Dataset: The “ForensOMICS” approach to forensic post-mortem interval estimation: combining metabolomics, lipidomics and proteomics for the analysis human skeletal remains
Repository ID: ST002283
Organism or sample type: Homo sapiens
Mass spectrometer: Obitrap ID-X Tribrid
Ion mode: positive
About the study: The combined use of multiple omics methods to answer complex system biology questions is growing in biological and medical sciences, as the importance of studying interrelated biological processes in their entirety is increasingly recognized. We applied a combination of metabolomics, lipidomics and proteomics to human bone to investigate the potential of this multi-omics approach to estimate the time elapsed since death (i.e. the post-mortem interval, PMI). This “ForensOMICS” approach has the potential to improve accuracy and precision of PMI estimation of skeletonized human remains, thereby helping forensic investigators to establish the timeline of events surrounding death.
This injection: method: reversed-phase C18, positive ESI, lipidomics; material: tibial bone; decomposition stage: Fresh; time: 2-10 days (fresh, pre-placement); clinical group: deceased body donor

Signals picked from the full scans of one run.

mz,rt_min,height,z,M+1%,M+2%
954.7599,7.12,3.2e6,1,49,-
970.7529,7.12,2.5e6,1,54,-
780.6366,7.12,2.5e6,1,48,-
981.7809,7.12,2.1e6,-,-,-
996.7714,7.12,2.1e6,1,62,-
768.5945,7.12,2.0e6,1,40,-
950.7284,7.12,1.7e6,-,-,-
968.7334,7.12,1.7e6,-,-,-
976.7464,7.12,1.7e6,-,-,-
807.6553,7.12,1.5e6,-,-,-
782.6153,7.12,1.5e6,1,72,-
1007.7970,7.12,1.5e6,1,89,-
998.7859,7.12,1.4e6,1,42,-
770.6151,7.12,1.3e6,-,-,-
985.7350,7.12,1.2e6,-,-,-
906.7027,7.12,1.1e6,-,-,-
983.7175,7.12,1.1e6,-,-,-
854.6694,7.12,9.0e5,-,-,-
1001.7294,7.12,9.0e5,-,-,-
928.7392,7.12,8.6e5,-,-,-
1024.8005,7.12,8.4e5,-,-,-
915.6892,7.12,8.0e5,-,-,-
718.5755,7.12,7.4e5,-,-,-
887.6614,7.12,6.4e5,-,-,-
792.6373,7.12,6.3e5,-,-,-
787.5708,7.12,6.2e5,-,-,-
806.6145,7.12,6.1e5,-,-,-
878.6719,7.12,6.0e5,-,-,-
848.6627,7.12,6.0e5,-,-,-
881.6895,7.12,5.6e5,-,-,-
716.5177,7.12,5.6e5,-,-,-
923.6954,7.12,5.6e5,-,-,-
883.7072,7.13,1.2e6,-,-,-
826.6406,7.13,1.0e6,-,-,-
813.6657,7.13,8.9e5,1,72,-
779.0508,7.13,6.8e5,-,-,-
909.6243,7.13,5.8e5,-,-,-
797.6340,7.15,1.5e6,-,-,-
797.4999,7.15,5.6e5,-,-,-
784.6306,7.16,1.4e6,1,60,-
670.5271,7.16,1.2e6,1,59,-
958.7352,7.16,1.0e6,-,-,-
880.6881,7.16,7.2e5,-,-,-
750.5896,7.16,6.4e5,-,-,-
895.7423,7.17,1.5e6,-,-,-
771.6185,7.17,6.7e5,-,-,-
842.6709,7.17,6.6e5,-,-,-
857.6905,7.17,6.4e5,-,-,-
984.7502,7.17,5.7e5,-,-,-
978.7615,7.18,3.5e6,1,57,-
892.7246,7.18,3.3e6,1,69,-
982.7915,7.18,2.9e6,1,60,-
939.7692,7.18,2.4e6,-,-,-
806.6525,7.18,2.4e6,-,-,-
866.7089,7.18,2.2e6,1,78,-
882.7037,7.18,1.9e6,-,-,-
1012.8030,7.18,1.9e6,1,57,34
840.6930,7.18,1.8e6,1,49,-
794.6121,7.18,1.5e6,1,45,-
864.6933,7.18,1.5e6,-,-,-
838.6774,7.18,1.4e6,1,75,-
812.6616,7.18,1.2e6,-,-,-
1038.8195,7.18,1.1e6,1,68,-
1022.7873,7.18,1.1e6,1,52,-
369.3534,7.18,1.1e6,-,-,-
724.5741,7.18,1.0e6,-,-,-
854.7070,7.18,8.7e5,-,-,-
977.7442,7.18,8.5e5,-,-,-
1010.8223,7.18,8.5e5,-,-,-
820.6319,7.18,8.0e5,-,-,-
959.7214,7.18,7.8e5,-,-,-
672.5793,7.18,7.0e5,-,-,-
845.6499,7.18,6.9e5,-,-,-
933.7211,7.18,6.6e5,-,-,-
941.7848,7.18,6.1e5,-,-,-
856.6869,7.18,5.9e5,-,-,-
831.5967,7.18,5.7e5,-,-,-
822.6467,7.19,2.0e6,1,70,-
956.7757,7.19,2.0e6,1,44,-
913.6756,7.19,1.9e6,1,65,-
1006.7927,7.19,1.9e6,-,-,-
994.7552,7.19,1.8e6,1,63,-
742.5769,7.19,1.6e6,1,55,-
810.6460,7.19,1.5e6,1,48,-
1169.8560,7.19,1.5e6,-,-,-
832.6363,7.19,1.4e6,-,-,-
633.5082,7.19,1.4e6,1,39,-
1140.8211,7.19,1.4e6,-,-,-
1040.8331,7.19,1.3e6,1,55,-
808.6303,7.19,1.3e6,1,51,-
1009.7438,7.19,1.1e6,-,-,-
852.6555,7.19,1.1e6,1,67,-
1000.8028,7.19,9.0e5,-,-,-
1005.7802,7.19,8.4e5,-,-,-
496.3864,7.19,7.6e5,-,-,-
837.6641,7.19,7.5e5,-,-,-
523.3777,7.19,7.0e5,-,-,-
827.6440,7.19,6.6e5,-,-,-
939.6911,7.20,2.2e6,1,63,-
942.7097,7.20,1.1e6,-,-,-
1009.8120,7.20,8.3e5,-,-,-
1017.7585,7.20,8.1e5,-,-,-
871.6654,7.20,6.9e5,-,-,-
752.6047,7.20,6.6e5,-,-,-
810.6042,7.20,6.1e5,-,-,-
628.5528,7.21,3.0e6,1,38,-
1066.8504,7.21,8.0e5,-,-,-
987.7646,7.21,6.7e5,-,-,-
740.6057,7.21,6.3e5,-,-,-
656.5839,7.22,2.8e6,1,44,-
696.5427,7.22,1.3e6,-,-,-
422.3859,7.22,9.1e5,-,-,-
1010.7497,7.22,5.6e5,-,-,-
651.4577,7.24,1.0e6,-,-,-
622.4414,7.24,8.0e5,-,-,-
523.0029,7.24,6.4e5,-,-,-
1067.8548,7.24,5.6e5,-,-,-
378.3597,7.25,7.2e5,-,-,-
524.5056,7.29,1.5e6,1,39,-
483.3782,7.29,1.3e6,-,-,-
506.4947,7.29,1.1e6,1,46,-
684.6113,7.29,8.2e5,-,-,-
814.6773,7.29,7.3e5,-,-,-
523.3374,7.29,6.5e5,-,-,-
731.9623,7.29,6.1e5,-,-,-
898.6860,7.29,5.8e5,-,-,-
654.5686,7.30,3.2e6,1,45,-
744.5900,7.30,2.4e6,1,45,-
659.5188,7.30,1.7e6,1,29,-
710.5945,7.30,9.2e5,1,57,-
534.3888,7.30,9.0e5,-,-,-
837.0922,7.30,8.3e5,-,-,-
924.6426,7.30,6.9e5,-,-,-
1170.8585,7.30,6.7e5,-,-,-
673.4973,7.30,6.2e5,-,-,-
656.4554,7.30,6.0e5,-,-,-
997.8158,7.30,5.8e5,-,-,-
778.6209,7.30,5.8e5,-,-,-
770.6521,7.31,7.6e5,-,-,-
716.5172,7.31,5.7e5,-,-,-
786.6468,7.32,6.0e5,-,-,-
683.6033,7.33,2.0e6,-,-,-
798.6836,7.33,7.5e5,-,-,-
719.6084,7.34,1.1e6,-,-,-
636.7821,7.34,1.1e6,-,-,-
735.0248,7.34,8.0e5,-,-,-
612.4285,7.34,7.7e5,-,-,-
682.5639,7.34,7.5e5,-,-,-
594.9484,7.34,7.4e5,-,-,-
665.7986,7.34,6.9e5,-,-,-
753.9750,7.34,6.4e5,-,-,-
803.6014,7.34,6.1e5,-,-,-
510.4382,7.34,5.9e5,-,-,-
380.3389,7.34,5.7e5,-,-,-
598.4216,7.34,5.7e5,-,-,-
629.4708,7.34,5.7e5,-,-,-
483.8803,7.35,8.6e5,-,-,-
508.3276,7.35,6.3e5,3,73,-
363.3120,7.35,5.7e5,-,-,-
668.9856,7.37,8.3e5,-,-,-
798.6464,7.38,3.1e6,1,50,-
756.5496,7.38,1.6e6,1,47,-
790.5588,7.38,1.2e6,-,-,-
796.6682,7.38,1.1e6,-,-,-
666.1333,7.38,7.3e5,-,-,-
895.6653,7.38,7.1e5,1,62,-
824.6990,7.38,6.6e5,-,-,-
841.5261,7.38,5.6e5,-,-,-
539.3858,7.40,1.2e6,-,-,-
593.0902,7.40,9.0e5,-,-,-
522.5991,7.40,7.7e5,-,-,-
538.5210,7.41,1.9e6,1,45,-
563.0702,7.41,1.8e6,-,-,-
552.3536,7.42,6.0e5,-,-,-
989.7859,7.44,2.9e6,-,-,-
965.7107,7.44,1.9e6,1,64,-
928.7340,7.44,6.9e5,-,-,-
810.6027,7.45,3.9e6,1,58,-
782.5690,7.45,3.3e6,1,48,17
919.7439,7.45,3.2e6,-,-,-
753.5904,7.45,2.1e6,1,55,-
923.6955,7.45,1.7e6,1,63,-
901.6270,7.45,1.6e6,-,-,-
1022.8245,7.45,1.4e6,-,-,-
865.5987,7.45,1.3e6,-,-,-
996.8103,7.45,1.0e6,-,-,-
1050.8554,7.45,9.3e5,-,-,-
709.5826,7.45,8.2e5,-,-,-
646.9721,7.45,7.6e5,-,-,-
757.0378,7.45,7.3e5,-,-,-
775.4866,7.45,7.3e5,2,65,-
747.5673,7.45,7.2e5,-,-,-
946.6569,7.45,7.0e5,-,-,-
1025.8433,7.45,6.7e5,-,-,-
740.6061,7.45,6.6e5,-,-,-
526.3966,7.45,6.5e5,-,-,-
1039.8233,7.45,6.4e5,-,-,-
998.7868,7.45,6.3e5,-,-,-
519.7131,7.45,6.2e5,-,-,-
1082.8064,7.45,5.7e5,-,-,-
924.6435,7.45,5.5e5,-,-,-
1027.7791,7.47,6.9e5,-,-,-
795.6555,7.47,6.7e5,-,-,-
797.6711,7.47,6.7e5,-,-,-
537.6781,7.47,6.4e5,-,-,-
508.3269,7.47,5.9e5,-,-,-
599.3816,7.47,5.6e5,-,-,-
736.6107,7.48,1.1e6,1,48,-
627.1037,7.49,6.7e5,-,-,-
708.5789,7.52,9.9e5,-,-,-
764.6038,7.52,7.7e5,-,-,-
554.3950,7.52,7.3e5,-,-,-
819.5132,7.52,5.9e5,-,-,-
757.6236,7.53,3.5e6,1,48,-
972.7857,7.53,3.5e6,-,-,-
1125.8299,7.53,2.1e6,1,36,-
1096.7951,7.53,1.9e6,-,-,-
1037.7771,7.53,1.9e6,-,-,-
1184.8476,7.53,1.6e6,-,-,-
783.6395,7.53,1.5e6,-,-,-
851.6808,7.53,1.2e6,-,-,-
1023.8278,7.53,1.0e6,-,-,-
792.6363,7.53,8.9e5,1,61,-
1051.8598,7.53,7.4e5,-,-,-
1082.8062,7.53,7.4e5,-,-,-
859.1055,7.53,7.0e5,-,-,-
656.5331,7.53,6.9e5,-,-,-
826.6395,7.53,5.8e5,1,72,-
969.8152,7.53,5.6e5,-,-,-
569.0708,7.54,5.6e5,-,-,-
890.7091,7.56,1.8e6,-,-,-
700.5727,7.56,1.7e6,1,52,-
712.5737,7.57,6.9e5,-,-,-
563.4681,7.58,7.9e5,-,-,-
621.3947,7.58,6.0e5,-,-,-
608.5267,7.59,8.7e5,-,-,-
726.6256,7.59,5.6e5,-,-,-
523.0027,7.60,7.2e5,-,-,-
943.7237,7.61,2.5e6,-,-,-
973.7895,7.61,2.4e6,-,-,-
970.7701,7.61,1.9e6,-,-,-
922.6850,7.61,7.2e5,-,-,-
581.7042,7.61,6.0e5,3,67,-
567.0288,7.61,5.8e5,-,-,-
967.8007,7.62,3.1e6,1,52,-
916.7250,7.62,2.6e6,-,-,-
491.3759,7.62,1.5e6,2,59,-
884.7185,7.62,1.4e6,-,-,-
891.7122,7.62,1.3e6,-,-,-
794.6518,7.62,1.3e6,-,-,-
994.8260,7.62,1.1e6,-,-,-
568.7365,7.62,1.1e6,-,-,-
913.7530,7.62,1.0e6,-,-,-
768.6358,7.62,8.0e5,-,-,-
820.6676,7.62,7.8e5,1,69,-
775.9878,7.62,6.7e5,-,-,-
466.4120,7.62,6.5e5,-,-,-
874.7153,7.62,6.5e5,-,-,-
519.7127,7.62,6.2e5,-,-,-
698.5938,7.62,6.0e5,-,-,-
716.5168,7.62,5.8e5,-,-,-
509.7005,7.63,7.6e5,3,79,-
801.5862,7.63,6.4e5,-,-,-
849.7005,7.63,6.0e5,-,-,-
808.5847,7.63,6.0e5,-,-,-
583.5143,7.65,6.5e5,-,-,-
665.9229,7.65,5.7e5,-,-,-
888.6936,7.66,6.4e5,-,-,-
840.6558,7.66,6.8e5,-,-,-
850.6780,7.67,2.3e6,-,-,-
917.7275,7.67,2.2e6,-,-,-
921.6860,7.67,1.5e6,-,-,-
822.6841,7.67,1.3e6,1,45,-
1014.8153,7.67,1.2e6,-,-,-
780.6000,7.67,8.7e5,-,-,-
833.6407,7.67,8.7e5,-,-,-
748.5823,7.67,8.3e5,-,-,-
809.6336,7.67,6.7e5,-,-,-
1170.8594,7.67,6.5e5,-,-,-
731.9624,7.67,6.4e5,-,-,-
903.7482,7.67,6.3e5,-,-,-
716.5536,7.67,6.2e5,-,-,-
959.7187,7.67,5.8e5,-,-,-
738.5896,7.68,1.0e6,1,50,-
582.5106,7.69,1.6e6,-,-,-
924.6438,7.69,6.6e5,-,-,-
1038.7803,7.69,6.3e5,-,-,-
940.7785,7.70,2.5e6,-,-,-
827.6005,7.70,6.5e5,-,-,-
855.7137,7.70,5.7e5,-,-,-
612.4281,7.71,6.8e5,3,80,-
690.9987,7.72,1.2e6,-,-,-
552.3535,7.72,8.0e5,-,-,-
806.6152,7.72,6.6e5,-,-,-
536.4050,7.72,6.2e5,-,-,-
995.7588,7.72,5.8e5,-,-,-
915.6919,7.73,1.7e6,-,-,-
971.7670,7.73,1.2e6,-,-,-
855.6749,7.73,1.2e6,-,-,-
1042.8480,7.73,9.3e5,1,62,-
726.6255,7.73,7.8e5,-,-,-
1019.7723,7.73,7.4e5,-,-,-
976.7461,7.73,6.9e5,-,-,-
745.6248,7.73,6.7e5,-,-,-
1015.8210,7.73,6.5e5,-,-,-
828.6564,7.73,6.3e5,-,-,-
680.8083,7.73,6.2e5,-,-,-
1068.8661,7.73,6.2e5,-,-,-
523.3371,7.73,6.0e5,-,-,-
768.5991,7.73,5.6e5,-,-,-
577.7457,7.74,1.9e6,-,-,-
665.4213,7.75,7.2e5,-,-,-
1045.7881,7.75,5.7e5,-,-,-
928.7644,7.75,5.6e5,-,-,-
942.7428,7.76,1.4e6,-,-,-
842.7083,7.76,9.3e5,1,58,-
698.5943,7.76,8.4e5,-,-,-
1041.8379,7.76,6.7e5,-,-,-
854.6726,7.77,1.8e6,-,-,-
610.1860,7.77,1.6e6,-,-,-
668.6213,7.77,7.5e5,-,-,-
612.1847,7.77,7.3e5,-,-,-
771.6185,7.77,7.2e5,-,-,-
849.7015,7.77,6.0e5,-,-,-
947.6959,7.77,5.9e5,-,-,-
624.9589,7.77,5.6e5,-,-,-
594.5111,7.78,2.6e6,1,45,26
602.4444,7.78,1.3e6,-,-,-
781.6694,7.78,8.0e5,-,-,-
622.4419,7.78,7.1e5,-,-,-
782.6523,7.78,2.8e6,1,39,-
754.6197,7.78,2.3e6,1,44,-
566.4796,7.78,2.1e6,1,29,-
611.1866,7.78,1.1e6,-,-,-
873.6808,7.78,7.1e5,-,-,-
549.4536,7.78,6.7e5,-,-,-
380.3389,7.78,6.6e5,-,-,-
753.6426,7.78,6.2e5,-,-,-
731.5449,7.78,6.1e5,-,-,-
859.1052,7.78,5.7e5,-,-,-
608.5269,7.79,3.3e6,1,49,-
796.6311,7.79,3.2e6,1,57,-
810.6836,7.79,2.7e6,-,-,-
868.7247,7.79,2.6e6,1,57,22
808.6309,7.79,1.4e6,-,-,-
880.6877,7.79,1.1e6,1,88,-
764.6052,7.79,7.2e5,-,-,-
573.4894,7.79,7.0e5,-,-,-
875.7164,7.79,6.5e5,-,-,-
709.9490,7.79,5.5e5,-,-,-
950.8005,7.83,3.6e6,1,36,-
992.8123,7.83,3.6e6,1,61,-
780.6368,7.83,2.8e6,1,42,-
976.8174,7.83,2.4e6,1,69,19
896.7534,7.83,2.1e6,-,-,-
811.6874,7.83,1.4e6,-,-,-
1024.8398,7.83,1.2e6,1,77,-
998.8241,7.83,1.1e6,1,70,-
924.7822,7.83,1.0e6,-,-,-
902.7452,7.83,9.0e5,-,-,-
1052.8705,7.83,8.9e5,1,60,-
807.6848,7.83,8.8e5,-,-,-
752.6417,7.83,8.7e5,-,-,-
877.6656,7.83,8.6e5,-,-,-
809.6349,7.83,8.6e5,-,-,-
524.7103,7.83,8.1e5,-,-,-
812.6188,7.83,7.7e5,-,-,-
841.6956,7.83,7.2e5,-,-,-
829.6828,7.83,7.1e5,-,-,-
1082.8066,7.83,6.8e5,-,-,-
1003.7784,7.83,6.7e5,1,99,-
842.6697,7.83,5.9e5,-,-,-
1068.8669,7.83,5.9e5,-,-,-
534.3889,7.83,5.7e5,-,-,-
822.6469,7.84,3.2e6,1,64,-
975.8061,7.84,1.9e6,-,-,-
836.6998,7.84,1.7e6,1,61,-
718.5764,7.84,1.6e6,1,59,36
834.6470,7.84,1.4e6,1,70,-
724.6106,7.84,1.2e6,1,52,-
1026.8546,7.84,1.0e6,-,-,-
813.6226,7.84,7.5e5,-,-,-
740.6060,7.84,6.8e5,-,-,-
536.4054,7.84,6.6e5,-,-,-
825.7006,7.84,6.5e5,-,-,-
849.6659,7.84,5.7e5,-,-,-
683.0011,7.85,1.5e6,-,-,-
564.5365,7.85,7.9e5,-,-,-
996.7701,7.85,7.0e5,-,-,-
757.5606,7.85,6.6e5,1,63,-
813.6651,7.85,5.9e5,-,-,-
888.6940,7.85,5.8e5,-,-,-
906.7772,7.87,8.1e5,-,-,-
774.6022,7.87,6.7e5,1,56,-
814.6276,7.87,5.5e5,-,-,-
808.6688,7.88,2.1e6,1,63,-
745.6243,7.88,1.3e6,1,47,-
680.8083,7.88,6.2e5,-,-,-
932.7942,7.88,5.5e5,-,-,-
535.9035,7.89,1.6e6,-,-,-
